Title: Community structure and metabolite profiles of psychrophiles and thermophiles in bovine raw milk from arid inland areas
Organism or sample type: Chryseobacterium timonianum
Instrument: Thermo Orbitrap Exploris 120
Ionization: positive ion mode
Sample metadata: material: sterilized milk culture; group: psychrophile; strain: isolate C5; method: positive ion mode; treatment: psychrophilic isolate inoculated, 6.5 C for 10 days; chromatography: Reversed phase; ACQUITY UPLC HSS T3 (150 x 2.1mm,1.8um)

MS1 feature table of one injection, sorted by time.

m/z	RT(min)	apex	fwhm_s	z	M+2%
316.104	1.13	6.8e4	3	-	-
123.056	1.13	6.8e4	3	-	-
166.098	1.13	6.8e4	3	-	-
184.993	1.13	6.3e4	2	-	-
165.055	1.13	6.3e4	2	-	-
186.077	1.13	6.0e4	3	-	-
191.984	1.13	5.7e4	2	-	-
274.973	1.13	5.4e4	2	-	-
170.082	1.13	4.9e4	3	-	-
190.108	1.13	4.4e5	2	-	-
151.097	1.13	4.0e5	2	-	-
128.951	1.13	3.8e5	18	-	-
139.051	1.13	3.7e5	2	1	-
173.079	1.13	3.3e5	2	-	-
122.097	1.13	3.0e5	2	-	-
233.983	1.13	2.9e5	2	-	-
230.983	1.13	2.8e5	2	-	-
247.167	1.13	2.8e5	2	1	-
169.978	1.13	2.7e5	3	-	-
182.082	1.13	2.3e5	2	-	-
268.105	1.13	2.0e5	2	-	-
121.040	1.13	2.0e5	2	-	-
164.973	1.13	2.0e5	2	-	-
156.139	1.13	1.9e5	2	-	-
218.104	1.13	1.7e5	2	-	-
318.999	1.13	1.7e5	2	-	-
229.975	1.13	1.7e5	2	-	-
352.125	1.13	1.5e5	2	1	-
162.972	1.13	1.5e5	2	-	-
334.114	1.13	1.5e5	2	-	-
158.154	1.13	1.4e5	2	-	-
144.102	1.13	1.2e5	2	-	-
125.071	1.13	1.1e5	3	-	-
180.102	1.13	9.1e4	2	-	-
146.962	1.13	9.1e4	18	-	-
205.999	1.13	8.9e4	3	-	-
230.106	1.13	8.4e4	2	-	-
160.973	1.13	8.4e4	2	-	-
246.978	1.13	8.3e4	2	-	-
192.114	1.13	8.2e4	2	-	-
108.081	1.13	8.1e4	2	-	-
137.046	1.13	7.9e4	2	-	-
242.892	1.13	7.7e4	3	-	-
111.985	1.13	7.6e4	5	-	-
176.092	1.13	7.4e4	2	-	-
219.086	1.13	7.3e4	2	-	-
203.999	1.13	7.3e4	3	-	-
521.337	1.13	6.8e4	2	1	-
238.145	1.13	6.8e4	3	-	-
271.002	1.13	6.5e4	2	-	-
456.209	1.13	6.4e4	2	-	-
202.988	1.13	6.4e4	2	-	-
135.992	1.13	6.3e4	12	-	-
207.967	1.13	6.2e4	2	-	-
204.087	1.13	6.2e4	2	-	-
180.990	1.13	6.0e4	111	-	-
394.136	1.13	5.9e4	3	-	-
385.345	1.13	5.9e4	3	-	-
236.129	1.13	5.8e4	2	-	-
145.098	1.13	5.7e4	2	-	-
205.029	1.13	5.6e4	1	-	-
112.976	1.13	5.6e4	19	-	-
179.082	1.13	5.4e4	2	-	-
252.110	1.13	5.3e4	2	-	-
177.103	1.13	5.2e4	1	-	-
128.107	1.13	5.2e4	3	-	-
102.092	1.13	5.1e4	3	-	-
288.193	1.13	5.1e4	2	-	-
210.113	1.13	4.7e4	2	-	-
204.124	1.14	1.9e5	3	-	-
133.515	1.14	1.3e5	2	-	-
331.917	1.14	9.2e4	28	-	-
240.088	1.14	8.0e4	2	-	-
178.073	1.14	7.6e4	2	-	-
290.234	1.14	7.0e4	3	-	-
211.108	1.14	6.9e4	2	-	-
136.076	1.14	6.5e4	2	-	-
174.035	1.14	6.4e4	2	-	-
275.010	1.14	6.3e4	2	-	-
205.988	1.14	5.9e4	2	-	-
178.087	1.14	4.8e4	3	-	-
252.160	1.14	1.2e5	3	1	-
302.197	1.14	1.1e5	2	-	-
306.159	1.14	8.0e4	3	-	-
208.134	1.14	7.7e4	2	-	-
274.093	1.14	5.2e4	36	-	-
346.224	1.15	6.6e4	3	-	-
166.087	1.15	5.8e4	4	-	-
244.192	1.15	5.5e4	2	-	-
221.170	1.15	4.9e4	2	-	-
102.013	1.16	4.7e4	5	-	-
293.192	1.16	7.1e4	3	2	-
181.027	1.17	2.4e5	3	-	-
258.171	1.17	7.0e4	4	-	-
153.998	1.18	1.5e5	16	-	-
100.510	1.21	4.5e5	1	-	-
232.981	1.22	2.1e5	3	-	-
217.957	1.23	7.9e4	3	-	-
376.234	1.23	6.8e4	4	-	-
120.024	1.24	1.2e5	2	-	-
163.941	1.24	7.0e4	93	-	-
217.105	1.26	4.3e5	3	-	-
111.522	1.27	6.6e4	30	-	-
240.181	1.27	7.2e4	4	-	-
156.966	1.28	2.4e5	140	-	-
166.087	1.28	1.2e5	4	1	-
258.887	1.28	4.7e4	23	-	-
204.967	1.29	1.2e5	136	-	-
159.965	1.29	1.1e5	99	-	-
227.984	1.29	4.9e4	63	-	-
122.964	1.30	5.1e4	58	-	-
100.510	1.32	4.3e5	8	-	-
171.993	1.32	4.1e5	139	-	-
485.360	1.32	3.5e5	4	1	-
199.988	1.32	3.4e5	178	-	-
130.008	1.32	1.7e5	6	-	-
521.337	1.32	1.0e5	4	1	36
102.034	1.32	1.0e5	70	-	-
176.014	1.33	9.5e4	163	-	-
159.962	1.33	7.0e4	82	-	-
102.013	1.33	5.0e4	5	-	-
130.008	1.34	1.7e5	49	-	-
156.991	1.34	6.9e4	52	-	-
112.018	1.35	2.4e5	3	-	-
108.081	1.35	4.7e4	3	-	-
394.136	1.36	6.0e4	12	-	-
125.987	1.37	1.7e5	14	-	-
265.197	1.37	5.3e4	5	-	-
115.964	1.37	1.8e5	17	-	-
187.095	1.37	1.1e5	4	-	-
120.024	1.40	1.3e5	11	-	-
184.961	1.40	7.5e4	104	-	-
178.134	1.40	6.6e4	5	-	-
236.939	1.40	4.8e4	56	-	-
127.039	1.44	1.6e5	12	-	-
258.171	1.46	2.3e5	4	-	-
100.510	1.46	3.9e5	4	-	-
162.999	1.47	2.5e5	149	-	-
125.987	1.48	1.6e5	2	-	-
112.018	1.49	2.0e5	4	-	-
100.510	1.50	3.9e5	4	-	-
112.018	1.53	2.1e5	1	-	-
190.994	1.53	1.6e5	154	-	-
346.223	1.53	1.8e5	6	-	-
111.020	1.54	4.5e5	4	-	-
148.019	1.55	8.9e4	154	-	-
139.983	1.55	3.4e5	132	-	-
102.013	1.55	5.5e4	3	-	-
112.018	1.60	2.0e5	12	-	-
256.176	1.61	6.8e4	5	-	-
261.132	1.62	1.2e5	5	-	-
284.208	1.62	5.2e4	5	-	-
111.021	1.64	4.1e5	4	-	-
120.024	1.66	1.3e5	51	-	-
115.964	1.67	1.3e5	2	-	-
100.510	1.68	3.2e5	2	-	-
127.039	1.69	1.5e5	7	-	-
111.021	1.69	4.1e5	4	-	-
115.964	1.70	1.5e5	4	-	-
100.510	1.73	3.3e5	5	-	-
114.965	1.73	5.2e4	10	-	-
111.969	1.73	1.3e5	41	-	-
111.021	1.74	3.7e5	2	-	-
112.018	1.75	1.7e5	9	-	-
169.978	1.75	6.1e4	57	-	-
102.013	1.78	4.8e4	5	-	-
100.510	1.79	3.2e5	5	-	-
115.964	1.80	1.4e5	4	-	-
127.039	1.80	1.7e5	14	-	-
111.021	1.83	3.6e5	2	-	-
130.050	1.86	1.1e5	16	-	-
115.964	1.88	1.4e5	7	1	-
111.021	1.90	3.5e5	4	-	-
111.020	1.94	3.3e5	1	-	-
100.510	1.94	3.1e5	4	-	-
125.987	1.95	1.5e5	30	-	-
111.021	1.96	3.5e5	5	-	-
115.964	1.97	1.2e5	4	-	-
211.075	1.97	5.8e4	8	-	-
227.176	1.97	6.4e4	5	-	-
209.139	1.99	2.6e5	8	1	-
111.021	2.00	3.3e5	1	-	-
346.223	2.00	5.2e4	9	-	-
231.121	2.01	2.1e5	8	-	-
293.192	2.03	4.9e4	12	-	-
111.021	2.05	3.4e5	3	-	-
115.964	2.05	1.2e5	4	-	-
100.510	2.06	3.0e5	6	-	-
114.967	2.06	4.7e4	111	-	-
100.510	2.10	2.4e5	3	-	-
111.021	2.11	3.3e5	3	-	-
265.197	2.11	1.5e5	14	-	-
265.699	2.14	5.3e4	10	2	-
130.008	2.15	1.5e5	20	-	-
112.018	2.16	1.6e5	52	-	-
154.042	2.16	2.9e5	6	1	35
111.021	2.17	3.6e5	4	-	-
115.964	2.18	1.2e5	1	-	-
130.050	2.20	1.2e5	29	-	-
127.039	2.22	1.5e5	8	-	-
111.021	2.23	3.2e5	5	-	-
115.964	2.23	1.1e5	5	-	-
127.039	2.24	1.4e5	1	-	-
111.021	2.27	3.4e5	6	-	-
167.978	2.27	1.5e5	144	-	-
114.066	2.28	9.2e4	15	-	-
124.087	2.29	9.8e4	21	-	-
127.039	2.30	1.5e5	4	-	-
125.987	2.31	1.4e5	5	-	-
115.964	2.32	1.1e5	2	-	-
100.510	2.34	2.9e5	13	-	-
115.964	2.36	1.1e5	2	-	-
111.021	2.39	3.2e5	5	-	-
115.964	2.39	1.1e5	2	-	-
316.213	2.40	7.7e4	11	-	-
283.176	2.41	2.3e5	6	1	-
300.202	2.41	2.0e5	7	-	-
127.039	2.42	1.6e5	7	-	-
125.987	2.43	1.4e5	25	-	-
111.021	2.43	3.1e5	4	-	-
115.964	2.46	1.0e5	3	-	-
193.081	2.46	7.5e4	7	-	-
100.510	2.49	2.3e5	3	-	-
127.039	2.51	1.5e5	10	-	-
130.050	2.57	1.2e5	15	-	-
111.020	2.58	3.2e5	3	-	-
115.964	2.64	1.0e5	3	-	-
130.008	2.68	1.4e5	15	-	-
115.964	2.68	9.7e4	3	-	-
130.050	2.70	1.1e5	28	-	-
111.021	2.73	3.0e5	8	-	-
125.987	2.74	1.3e5	91	-	-
111.969	2.74	1.2e5	31	-	-
114.965	2.75	5.0e4	97	-	-
130.008	2.76	1.3e5	13	-	-
100.510	2.78	2.1e5	2	-	-
115.964	2.85	9.4e4	3	-	-
111.021	2.87	3.1e5	8	-	-
115.964	2.90	9.2e4	2	-	-
120.024	2.93	9.9e4	18	-	-
115.964	2.94	9.5e4	3	1	-
127.039	2.94	1.5e5	26	-	-
111.969	2.97	1.1e5	78	-	-
111.021	2.98	3.1e5	8	-	-
130.008	2.98	1.2e5	9	-	-
253.165	2.99	1.1e5	11	-	-
124.087	3.05	1.1e5	33	-	-
264.189	3.07	6.1e4	12	-	-
115.964	3.09	9.2e4	8	-	-
120.024	3.12	9.3e4	36	-	-
130.008	3.13	1.2e5	34	-	-
102.092	3.14	6.6e4	7	-	-
293.693	3.16	1.0e5	9	-	-
124.087	3.17	1.2e5	7	-	-
130.050	3.17	1.2e5	5	-	-
585.376	3.18	8.2e4	10	1	-
293.192	3.18	2.8e5	10	-	-
124.087	3.19	1.3e5	2	-	-
208.134	3.19	7.6e4	39	-	-
130.159	3.20	3.2e5	6	1	-
115.964	3.22	9.0e4	2	-	-
314.176	3.23	6.6e4	7	1	-
115.964	3.24	8.3e4	2	-	-
115.964	3.27	9.7e4	4	-	-
192.139	3.27	5.5e4	30	-	-
163.039	3.30	2.5e5	5	-	-
202.048	3.31	1.4e5	4	-	-
180.066	3.31	5.4e4	8	-	-
202.181	3.32	1.2e5	6	1	-
111.020	3.32	3.3e5	8	-	-
127.039	3.33	1.6e5	16	-	-
768.538	3.33	1.0e5	4	1	-
252.160	3.33	5.9e4	27	-	-
271.179	3.34	1.4e5	4	-	-
130.050	3.34	1.3e5	13	-	-
111.020	3.35	3.3e5	1	-	-
115.964	3.35	8.6e4	8	-	-
344.229	3.36	4.5e5	4	1	-
327.202	3.36	1.9e5	3	1	-
349.184	3.36	5.7e4	3	-	-
315.205	3.37	1.8e5	4	2	-
127.039	3.37	1.5e5	7	1	-
102.034	3.37	1.1e5	16	-	-
113.096	3.38	9.4e4	4	-	-
158.118	3.38	6.0e4	9	-	-
284.129	3.39	5.8e4	6	1	-
227.500	3.39	1.3e5	2	3	-
202.098	3.40	6.1e4	4	-	-
111.020	3.41	3.6e5	3	-	-
245.137	3.41	2.5e5	5	1	-
223.155	3.41	2.4e5	5	-	-
128.951	3.42	8.0e4	49	-	-
219.077	3.42	4.7e4	4	-	-
394.135	3.43	7.7e4	36	-	-
358.208	3.44	7.7e4	3	-	-
111.021	3.46	3.6e5	2	-	-
223.488	3.47	6.0e4	5	-	-
868.555	3.48	7.0e4	3	1	-
115.964	3.48	8.5e4	2	-	-
275.514	3.49	3.1e5	3	3	-
270.855	3.49	2.0e5	3	3	-
405.778	3.49	1.6e5	3	2	-
102.034	3.49	1.3e5	6	-	-
412.768	3.50	1.1e5	3	2	-
428.799	3.50	5.2e4	4	2	-
171.100	3.51	1.0e5	6	-	-
149.978	3.51	5.7e4	3	-	-
256.179	3.51	5.3e4	3	3	-
100.510	3.52	2.3e5	6	-	-
127.039	3.52	1.4e5	7	-	-
272.151	3.52	5.7e4	15	-	-
241.672	3.52	7.8e4	4	-	-
337.218	3.52	5.1e4	3	2	-
315.707	3.53	6.1e4	3	-	-
283.176	3.53	4.7e4	26	-	-
504.851	3.54	1.2e5	9	-	-
278.186	3.54	8.6e4	4	2	-
272.186	3.55	1.5e5	3	1	-
300.160	3.55	4.0e5	3	1	-
304.865	3.55	2.9e5	9	3	-
252.929	3.56	4.2e5	9	-	-
456.794	3.56	2.0e5	9	2	-
504.349	3.57	1.7e5	10	1	-
253.180	3.58	1.6e5	10	-	-
192.066	3.59	5.1e4	3	-	-
271.197	3.60	5.0e4	2	-	-
222.149	3.60	4.8e4	33	-	-
277.682	3.60	4.7e4	6	-	-
111.020	3.60	4.4e5	7	-	-
850.544	3.60	4.3e5	3	1	15
393.211	3.60	1.1e5	2	-	-
436.146	3.60	9.6e4	11	1	-
371.228	3.61	1.9e5	3	1	-
322.213	3.61	8.6e4	4	2	-
285.189	3.61	4.8e4	2	-	-
282.113	3.62	4.3e5	3	1	-
264.186	3.62	3.5e5	12	-	-
315.205	3.62	2.3e5	3	2	-
112.018	3.62	1.8e5	44	-	-
882.571	3.63	2.4e5	6	1	21
365.920	3.63	1.8e5	12	-	-
171.100	3.63	9.6e4	3	-	-
264.437	3.63	9.2e4	11	-	-
447.789	3.63	8.7e4	3	2	-
635.369	3.63	7.5e4	2	1	-
384.583	3.64	9.2e4	9	-	-
319.541	3.64	8.0e4	4	3	-
223.488	3.64	7.5e4	3	3	-
274.942	3.64	2.0e5	9	-	-
102.034	3.64	1.6e5	8	-	-
298.862	3.64	1.2e5	4	3	-
288.940	3.64	1.1e5	7	-	-
548.376	3.65	1.7e5	13	2	-
288.689	3.65	1.4e5	9	-	-
366.254	3.65	1.2e5	12	3	-
293.192	3.65	7.8e4	3	-	-
478.808	3.65	6.5e4	7	2	-
419.776	3.65	4.3e5	3	2	-
274.692	3.65	2.4e5	11	2	-
402.234	3.65	1.1e5	2	1	-
299.946	3.65	8.6e4	9	-	-
576.371	3.65	7.3e4	11	2	-
100.510	3.66	2.3e5	28	-	-
102.034	3.66	1.6e5	2	-	-
130.050	3.66	1.4e5	15	-	-
299.696	3.66	1.2e5	10	-	-
464.304	3.66	1.3e5	4	-	-
384.917	3.66	6.1e4	9	3	-
598.886	3.66	5.1e4	9	-	-
193.144	3.67	5.3e4	6	-	-
309.537	3.67	3.8e5	4	3	-
399.593	3.67	6.5e4	6	-	-
337.218	3.67	5.2e4	3	2	-
215.126	3.68	2.3e5	6	1	-
463.802	3.68	2.2e5	5	1	-
169.076	3.68	1.3e5	3	-	-
555.365	3.68	6.3e4	3	1	-
360.239	3.69	1.4e5	3	1	-
342.171	3.69	1.3e5	3	1	-
245.137	3.69	5.6e4	6	-	-
223.155	3.69	1.1e5	6	-	-
284.207	3.69	4.8e4	4	-	-
267.181	3.70	3.1e5	4	1	-
399.258	3.70	7.6e4	7	-	-
561.365	3.70	5.3e4	7	2	-
248.223	3.70	5.1e4	3	-	-
328.201	3.70	2.3e5	3	3	-
281.186	3.70	2.1e5	8	-	-
446.240	3.70	7.9e4	2	1	-
365.213	3.70	6.0e4	4	-	-
322.213	3.71	3.1e5	3	2	-
289.163	3.71	1.5e5	4	1	-
491.798	3.71	1.1e5	3	2	-
643.418	3.71	7.5e4	3	1	-
374.579	3.71	1.6e5	7	3	-
437.237	3.72	9.5e4	3	1	-
130.159	3.73	1.7e5	12	1	-
415.255	3.73	1.6e5	3	1	-
281.688	3.73	7.9e4	4	2	-
598.384	3.73	7.4e4	11	-	-
